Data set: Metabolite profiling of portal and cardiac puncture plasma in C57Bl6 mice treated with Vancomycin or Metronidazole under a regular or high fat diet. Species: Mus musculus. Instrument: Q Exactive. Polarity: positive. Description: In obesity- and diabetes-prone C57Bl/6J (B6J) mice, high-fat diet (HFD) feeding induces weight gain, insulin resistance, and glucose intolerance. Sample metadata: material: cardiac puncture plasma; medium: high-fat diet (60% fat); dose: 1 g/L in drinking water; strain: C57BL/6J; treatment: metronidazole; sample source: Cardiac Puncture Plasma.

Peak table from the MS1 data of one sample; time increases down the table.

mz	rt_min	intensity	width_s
684.138	3.36	5.4e5	7
654.147	3.36	4.9e5	11
657.198	3.36	4.2e5	8
144.981	3.36	2.7e5	13
648.161	3.36	2.0e5	7
702.129	3.36	1.8e5	6
686.135	3.36	1.7e5	7
614.176	3.36	7.9e5	10
665.164	3.36	3.4e5	7
673.176	3.36	3.1e5	10
619.158	3.36	2.9e5	9
74.350	3.37	2.5e5	1
649.168	3.37	2.0e5	7
654.126	3.39	3.5e5	9
74.060	3.39	2.2e5	5
668.142	3.39	2.0e6	12
652.148	3.39	1.8e6	11
199.143	3.39	9.9e5	16
667.179	3.39	7.6e5	10
700.132	3.39	5.6e5	7
631.157	3.39	5.2e5	11
670.141	3.39	5.1e5	12
611.245	3.39	3.7e5	8
79.021	3.39	3.0e5	4
682.120	3.39	1.8e5	15
685.140	3.39	2.3e5	7
114.091	3.40	7.4e5	5
774.213	3.40	5.3e5	8
74.351	3.40	4.3e5	4
125.090	3.40	2.7e5	13
651.138	3.41	3.1e5	15
674.129	3.42	2.1e5	13
114.091	3.43	6.2e5	4
165.111	3.43	4.0e5	18
667.135	3.45	1.7e6	14
666.126	3.45	4.3e5	13
697.205	3.45	3.6e5	14
669.130	3.46	3.7e5	11
702.103	3.48	1.7e5	6
703.134	3.49	4.9e5	8
650.131	3.50	3.3e5	7
208.063	3.53	3.1e5	11
132.065	3.54	2.4e5	14
131.056	3.54	2.1e5	5
114.054	3.55	2.8e5	13
131.056	3.56	2.1e5	1
86.096	3.56	1.9e5	6
211.188	3.57	9.9e5	15
116.045	3.58	2.3e6	7
232.074	3.58	1.8e5	15
281.194	3.60	2.0e5	21
116.045	3.62	2.5e6	3
231.071	3.62	2.4e6	15
188.065	3.62	1.3e6	16
181.032	3.62	5.9e5	10
211.070	3.62	2.8e5	15
199.045	3.63	4.2e5	15
157.071	3.63	2.1e5	14
156.039	3.63	4.2e5	15
131.056	3.63	2.8e5	9
116.045	3.65	2.4e6	5
123.050	3.65	1.9e5	2
121.067	3.67	2.0e5	12
240.034	3.68	2.0e5	12
218.137	3.69	2.2e5	14
247.091	3.71	1.3e6	16
216.122	3.71	2.6e5	14
414.118	3.71	3.2e5	14
306.135	3.71	2.1e5	12
115.050	3.72	8.2e5	16
310.145	3.72	5.3e5	13
308.129	3.72	3.9e5	11
226.142	3.72	2.3e5	14
176.037	3.72	2.0e5	12
74.096	3.72	6.3e5	30
251.076	3.72	4.1e5	17
726.141	3.72	2.2e5	10
208.097	3.72	3.6e5	10
307.133	3.72	2.0e5	11
137.045	3.74	3.5e5	18
309.149	3.74	3.1e5	13
413.122	3.74	2.8e5	13
293.119	3.74	1.8e5	12
147.076	3.75	1.5e6	13
129.065	3.75	1.4e6	13
193.087	3.75	1.3e6	8
123.058	3.75	3.6e5	10
275.104	3.75	2.6e5	15
325.246	3.75	1.9e5	13
210.113	3.75	1.8e6	9
209.117	3.75	4.7e5	9
158.080	3.75	2.5e5	10
192.090	3.76	3.5e5	9
199.107	3.79	2.3e5	12
314.085	3.79	1.7e6	11
130.049	3.79	1.6e6	13
313.089	3.79	8.1e5	11
185.127	3.79	7.7e5	12
250.986	3.79	4.4e5	35
162.075	3.79	2.8e5	14
